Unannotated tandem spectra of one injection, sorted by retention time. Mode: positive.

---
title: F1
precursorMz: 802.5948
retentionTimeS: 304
moz: [184.073, 697.531, 784.581, 785.482, 802.588]
rel_int: [22, 1, 78, 1, 100]

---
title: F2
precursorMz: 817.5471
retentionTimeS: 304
moz: [163.112, 219.174, 470.232, 503.289, 526.292, 576.269, 632.331, 688.395, 697.521, 713.492, 744.457, 757.530, 800.521, 817.545]
rel_int: [8, 12, 4, 3, 2, 21, 36, 69, 2, 5, 19, 2, 7, 100]

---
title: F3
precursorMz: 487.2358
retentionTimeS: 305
moz: [147.020, 147.117, 159.019, 165.033, 210.993, 215.084, 223.055, 229.002, 241.070, 305.037, 361.099, 415.841, 417.158, 487.238]
rel_int: [11, 4, 2, 5, 3, 1, 1, 3, 1, 5, 9, 1, 100, 46]

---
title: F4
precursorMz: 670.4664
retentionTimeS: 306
moz: [111.044, 119.087, 129.056, 135.080, 189.162, 221.229, 239.237, 385.294, 501.359, 519.365, 610.354, 617.191, 653.449, 670.460]
rel_int: [2, 18, 2, 4, 2, 2, 13, 29, 29, 63, 2, 3, 100, 56]

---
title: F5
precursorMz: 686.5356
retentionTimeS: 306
moz: [184.075, 255.224, 474.466, 514.454, 638.425, 638.450, 639.453, 645.304, 651.452, 656.983, 669.411, 669.498, 669.509, 675.546]
rel_int: [32, 2, 7, 32, 9, 33, 8, 15, 5, 2, 16, 3, 5, 100]

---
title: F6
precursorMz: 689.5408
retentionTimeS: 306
moz: [184.075, 185.078, 186.075, 498.500, 503.319, 504.306, 514.455, 577.280, 622.470, 638.455, 639.463, 681.551, 687.382, 689.538]
rel_int: [17, 3, 3, 4, 5, 2, 6, 4, 3, 11, 2, 37, 8, 100]

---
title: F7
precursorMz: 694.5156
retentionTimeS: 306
moz: [74.099, 253.252, 280.272, 407.254, 445.356, 474.456, 474.471, 474.496, 492.483, 579.528, 654.410, 664.981, 677.514, 694.516]
rel_int: [2, 2, 1, 1, 3, 2, 1, 1, 6, 100, 3, 4, 2, 77]

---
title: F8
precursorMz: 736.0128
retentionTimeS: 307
moz: [184.068, 514.469, 617.165, 618.186, 639.465, 640.190, 677.563, 678.497, 678.523, 697.522, 698.541, 705.985, 706.013, 736.008]
rel_int: [35, 12, 16, 100, 16, 13, 17, 46, 36, 40, 32, 14, 35, 67]

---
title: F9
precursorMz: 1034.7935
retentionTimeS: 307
moz: [413.266, 414.246, 414.272, 638.491, 643.285, 643.315, 644.299, 644.355, 697.521, 951.951, 1034.798]
rel_int: [38, 2, 22, 5, 11, 11, 63, 3, 100, 10, 57]

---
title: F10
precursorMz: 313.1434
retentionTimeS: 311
moz: [65.046, 84.080, 91.055, 121.030, 149.024, 170.086, 205.089, 226.151, 239.078, 269.037, 313.142]
rel_int: [3, 2, 79, 4, 100, 4, 46, 2, 11, 7, 53]

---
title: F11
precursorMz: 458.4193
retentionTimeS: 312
moz: [98.096, 156.139, 174.148, 325.309, 423.398, 441.311, 441.411, 458.420]
rel_int: [1, 3, 11, 12, 2, 1, 1, 100]

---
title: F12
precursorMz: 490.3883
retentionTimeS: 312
moz: [83.083, 83.089, 100.113, 137.096, 149.022, 165.089, 177.087, 391.273, 430.382, 473.345, 490.386]
rel_int: [3, 1, 37, 3, 2, 8, 1, 2, 3, 1, 100]

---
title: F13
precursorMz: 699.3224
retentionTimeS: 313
moz: [184.073, 595.166, 639.128, 639.156, 640.459, 657.141, 675.539, 682.411]
rel_int: [10, 25, 7, 100, 19, 7, 2, 5]

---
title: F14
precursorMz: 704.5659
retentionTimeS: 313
moz: [125.000, 184.073, 185.076, 186.078, 187.081, 686.557, 701.559, 702.331, 704.566]
rel_int: [1, 25, 12, 10, 2, 1, 1, 1, 100]

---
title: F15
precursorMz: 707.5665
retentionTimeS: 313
moz: [184.073, 494.494, 500.482, 518.493, 524.496, 648.489, 707.566]
rel_int: [1, 4, 2, 1, 13, 24, 100]

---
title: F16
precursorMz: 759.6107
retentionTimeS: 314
moz: [184.074, 683.551, 701.557, 759.607]
rel_int: [27, 1, 100, 17]

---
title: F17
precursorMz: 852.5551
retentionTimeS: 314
moz: [184.073, 575.502, 834.602, 835.531, 852.553]
rel_int: [1, 100, 2, 14, 25]

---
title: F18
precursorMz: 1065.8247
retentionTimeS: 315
moz: [524.497, 540.464, 647.495, 648.482, 664.465, 675.424, 701.552, 707.566, 708.574, 723.536, 724.529, 724.548, 1048.676, 1065.821]
rel_int: [2, 5, 3, 7, 16, 2, 5, 29, 2, 100, 5, 12, 4, 73]

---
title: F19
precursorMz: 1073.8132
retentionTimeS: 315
moz: [540.473, 664.466, 665.465, 723.539, 724.542, 1073.812]
rel_int: [4, 14, 1, 100, 9, 57]

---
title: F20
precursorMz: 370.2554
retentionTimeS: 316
moz: [86.098, 88.114, 118.917, 136.930, 162.947, 173.132, 184.077, 222.024, 262.249, 283.210, 353.235, 353.346, 361.254, 370.257]
rel_int: [2, 2, 4, 5, 24, 3, 4, 4, 7, 3, 2, 2, 17, 100]

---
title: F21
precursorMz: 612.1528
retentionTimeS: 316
moz: [207.033, 223.063, 265.026, 266.996, 281.052, 297.083, 299.065, 355.070, 371.100, 373.080, 400.981, 487.057, 595.129, 612.162]
rel_int: [19, 27, 4, 6, 100, 56, 8, 92, 7, 6, 2, 2, 24, 88]

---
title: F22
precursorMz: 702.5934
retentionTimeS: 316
moz: [86.097, 125.001, 184.074, 185.077, 684.552, 700.319]
rel_int: [1, 3, 100, 26, 6, 2]

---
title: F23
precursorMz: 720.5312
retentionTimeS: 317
moz: [100.113, 184.073, 415.182, 500.483, 518.492, 616.175, 621.345, 690.989, 720.536]
rel_int: [2, 2, 1, 1, 2, 2, 100, 2, 30]

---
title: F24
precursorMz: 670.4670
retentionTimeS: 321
moz: [119.087, 133.066, 385.294, 413.328, 519.368, 533.359, 635.425, 653.439, 670.466]
rel_int: [26, 1, 4, 1, 7, 5, 2, 100, 40]

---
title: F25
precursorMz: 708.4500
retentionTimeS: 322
moz: [88.114, 184.071, 506.489, 525.494, 567.443, 593.497, 621.331, 621.356, 632.339, 649.480, 649.512, 650.438, 690.365]
rel_int: [100, 15, 10, 11, 13, 5, 9, 15, 9, 5, 5, 5, 9]

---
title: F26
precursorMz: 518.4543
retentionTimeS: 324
moz: [88.113, 367.332, 431.346, 518.460]
rel_int: [31, 17, 2, 100]

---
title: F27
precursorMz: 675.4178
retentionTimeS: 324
moz: [125.002, 184.073, 268.122, 614.170, 615.180, 615.208, 616.178, 617.153, 617.181, 675.420]
rel_int: [1, 21, 1, 2, 9, 2, 5, 3, 10, 100]

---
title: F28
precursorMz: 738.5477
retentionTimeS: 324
moz: [184.074, 281.249, 423.269, 506.492, 545.505, 549.479, 597.477, 695.583, 703.517, 711.532, 721.409, 721.527, 736.188, 738.546]
rel_int: [13, 4, 2, 2, 2, 3, 2, 3, 6, 3, 5, 42, 3, 100]

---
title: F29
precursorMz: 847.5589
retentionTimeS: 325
moz: [219.173, 394.196, 552.343, 574.243, 612.354, 630.304, 686.383, 718.404, 770.506, 774.466, 774.558, 787.523, 830.531, 847.561]
rel_int: [6, 5, 14, 4, 3, 3, 4, 10, 24, 5, 4, 38, 31, 100]

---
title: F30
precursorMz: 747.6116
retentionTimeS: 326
moz: [184.073, 575.501, 689.557, 747.602]
rel_int: [31, 1, 100, 32]

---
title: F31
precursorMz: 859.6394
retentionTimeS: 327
moz: [184.072, 301.141, 413.266, 469.327, 469.363, 623.505, 718.456, 777.522, 859.636]
rel_int: [1, 2, 100, 3, 16, 2, 1, 4, 52]

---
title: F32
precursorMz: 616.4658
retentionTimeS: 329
moz: [104.107, 484.137, 496.137, 497.137, 498.153, 513.376, 543.142, 557.162, 557.392, 614.230, 616.465]
rel_int: [2, 1, 1, 3, 10, 1, 2, 34, 42, 1, 100]

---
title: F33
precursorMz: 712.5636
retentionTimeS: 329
moz: [146.981, 184.067, 528.473, 529.479, 571.467, 652.465, 653.468, 654.472, 695.446]
rel_int: [2, 2, 7, 53, 4, 14, 100, 3, 4]

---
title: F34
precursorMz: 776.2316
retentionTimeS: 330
moz: [281.051, 297.082, 341.019, 355.070, 371.101, 429.088, 445.121, 503.106, 593.454, 617.175, 717.448, 730.536, 741.194, 776.230]
rel_int: [14, 6, 11, 33, 30, 18, 18, 12, 25, 7, 27, 6, 12, 100]

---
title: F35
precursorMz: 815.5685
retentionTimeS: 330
moz: [184.074, 219.175, 233.190, 602.513, 609.273, 626.515, 626.537, 730.542, 732.542, 752.515, 756.544, 757.545, 798.545, 815.561]
rel_int: [4, 36, 15, 1, 2, 2, 1, 1, 2, 2, 2, 9, 7, 100]

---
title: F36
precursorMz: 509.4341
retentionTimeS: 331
moz: [59.063, 88.118, 89.113, 118.089, 161.132, 167.036, 197.128, 224.129, 238.140, 422.281, 451.244, 451.370, 492.301, 509.427]
rel_int: [31, 7, 7, 6, 1, 4, 3, 2, 7, 13, 9, 5, 5, 100]

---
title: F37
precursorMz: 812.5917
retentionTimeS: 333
moz: [184.074, 339.295, 340.292, 502.331, 625.527, 626.522, 627.524, 693.461, 752.497, 752.528, 754.538, 776.569, 794.608, 795.538]
rel_int: [18, 2, 2, 1, 5, 8, 42, 3, 3, 9, 100, 1, 7, 2]

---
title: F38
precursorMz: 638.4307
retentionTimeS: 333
moz: [88.114, 215.144, 223.052, 271.199, 279.117, 335.178, 453.125, 509.184, 565.244, 621.309, 638.433]
rel_int: [28, 1, 2, 1, 2, 3, 3, 15, 9, 65, 100]

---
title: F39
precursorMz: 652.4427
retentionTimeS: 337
moz: [101.109, 101.116, 102.128, 352.358, 439.187, 439.210, 495.259, 635.341, 635.367, 635.398, 652.446]
rel_int: [3, 1, 31, 1, 2, 3, 3, 8, 14, 2, 100]

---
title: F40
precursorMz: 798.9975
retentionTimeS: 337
moz: [149.020, 167.027, 184.071, 184.082, 391.282]
rel_int: [37, 4, 50, 8, 100]

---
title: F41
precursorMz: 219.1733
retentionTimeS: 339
moz: [98.977, 119.086, 121.103, 133.103, 145.103, 147.119, 158.999, 159.033, 161.132, 175.146, 187.112, 188.125, 203.143, 219.175]
rel_int: [15, 3, 2, 3, 2, 1, 2, 6, 2, 2, 2, 1, 25, 100]

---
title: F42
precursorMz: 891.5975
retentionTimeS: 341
moz: [184.073, 327.287, 328.296, 501.467, 613.518, 614.520, 804.552, 806.510, 829.505, 831.478, 832.564, 833.576, 856.642, 874.548]
rel_int: [4, 3, 2, 2, 17, 100, 31, 7, 1, 4, 3, 14, 1, 20]

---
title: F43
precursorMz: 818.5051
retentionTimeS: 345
moz: [179.108, 180.111, 184.073, 219.173, 220.178, 235.171, 635.445, 689.405, 703.572, 731.523, 745.461, 759.427, 760.547, 800.573]
rel_int: [25, 7, 22, 100, 52, 7, 11, 10, 27, 6, 32, 97, 6, 6]

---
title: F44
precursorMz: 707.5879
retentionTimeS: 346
moz: [184.074, 185.077, 186.078, 187.081, 188.085, 689.576, 703.573, 707.585]
rel_int: [17, 9, 11, 3, 1, 1, 1, 100]

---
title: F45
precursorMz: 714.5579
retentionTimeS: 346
moz: [146.980, 184.074, 502.511, 520.514, 542.490, 543.494, 573.490, 599.508, 666.482, 667.494, 703.573, 704.578, 714.550]
rel_int: [1, 34, 2, 3, 19, 2, 9, 2, 35, 4, 100, 11, 36]

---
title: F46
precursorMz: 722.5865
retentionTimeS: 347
moz: [184.074, 280.264, 462.800, 502.496, 520.506, 638.414, 682.444, 693.009, 693.522, 720.236]
rel_int: [29, 19, 19, 100, 86, 8, 28, 82, 12, 8]

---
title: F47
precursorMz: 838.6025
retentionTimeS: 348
moz: [184.074, 780.552, 838.603]
rel_int: [12, 100, 19]

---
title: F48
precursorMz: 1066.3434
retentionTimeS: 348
moz: [184.073, 185.073, 542.482, 543.494, 666.482, 667.487, 686.557, 703.573, 704.576, 705.575, 725.554, 726.559, 727.560, 1066.340]
rel_int: [19, 1, 3, 3, 12, 6, 1, 100, 51, 3, 62, 30, 2, 43]

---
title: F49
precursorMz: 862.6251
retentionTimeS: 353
moz: [252.269, 264.268, 282.280, 490.497, 502.498, 504.515, 520.506, 538.518, 677.543, 682.565, 804.542, 804.565, 844.610, 862.619]
rel_int: [1, 21, 3, 3, 11, 1, 82, 14, 1, 5, 2, 2, 91, 100]

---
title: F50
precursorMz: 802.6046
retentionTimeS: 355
moz: [184.074, 185.076, 203.144, 219.175, 220.178, 619.465, 729.468, 743.459, 744.552, 785.530]
rel_int: [35, 4, 2, 100, 45, 5, 3, 6, 77, 23]

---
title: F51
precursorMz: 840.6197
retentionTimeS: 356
moz: [184.073, 782.567]
rel_int: [13, 100]

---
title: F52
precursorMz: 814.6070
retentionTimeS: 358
moz: [184.074, 341.307, 342.310, 343.314, 627.531, 628.538, 629.542, 673.513, 756.554]
rel_int: [15, 4, 6, 3, 14, 19, 100, 8, 29]

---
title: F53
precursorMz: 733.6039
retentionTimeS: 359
moz: [86.098, 125.001, 166.064, 184.073, 185.076, 497.344, 731.214]
rel_int: [3, 7, 1, 100, 41, 2, 7]

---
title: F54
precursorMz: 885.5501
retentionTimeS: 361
moz: [184.076, 184.965, 262.046, 722.450, 784.585, 812.576, 825.526, 825.542, 827.648, 850.578, 868.591, 885.553]
rel_int: [13, 1, 7, 2, 15, 2, 13, 12, 6, 8, 4, 100]

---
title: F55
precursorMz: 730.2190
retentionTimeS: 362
moz: [125.001, 184.074, 185.077, 712.584]
rel_int: [2, 100, 13, 4]

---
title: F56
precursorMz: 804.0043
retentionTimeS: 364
moz: [86.097, 125.003, 184.073, 185.077, 599.502, 621.477, 717.609, 745.477, 758.551, 780.534, 782.571, 783.570, 784.579, 785.562]
rel_int: [2, 2, 87, 11, 2, 20, 2, 21, 3, 3, 77, 100, 54, 2]

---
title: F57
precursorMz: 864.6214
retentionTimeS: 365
moz: [184.073, 522.522, 540.533, 806.568, 864.620]
rel_int: [11, 2, 4, 100, 23]

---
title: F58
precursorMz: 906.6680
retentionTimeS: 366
moz: [629.548, 889.576]
rel_int: [100, 13]

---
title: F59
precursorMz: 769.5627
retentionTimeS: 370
moz: [146.983, 184.073, 185.077, 502.332, 575.507, 597.484, 598.489, 721.477, 722.493, 758.568, 759.575, 760.567, 761.579, 762.574]
rel_int: [2, 24, 1, 2, 3, 12, 1, 16, 1, 100, 16, 7, 3, 3]

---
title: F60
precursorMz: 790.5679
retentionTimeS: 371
moz: [184.073, 479.342, 503.324, 603.539, 605.535, 605.563, 649.516, 758.567, 782.567, 788.026, 790.570]
rel_int: [16, 1, 1, 1, 1, 1, 7, 1, 16, 1, 100]

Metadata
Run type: pooled QC
Method: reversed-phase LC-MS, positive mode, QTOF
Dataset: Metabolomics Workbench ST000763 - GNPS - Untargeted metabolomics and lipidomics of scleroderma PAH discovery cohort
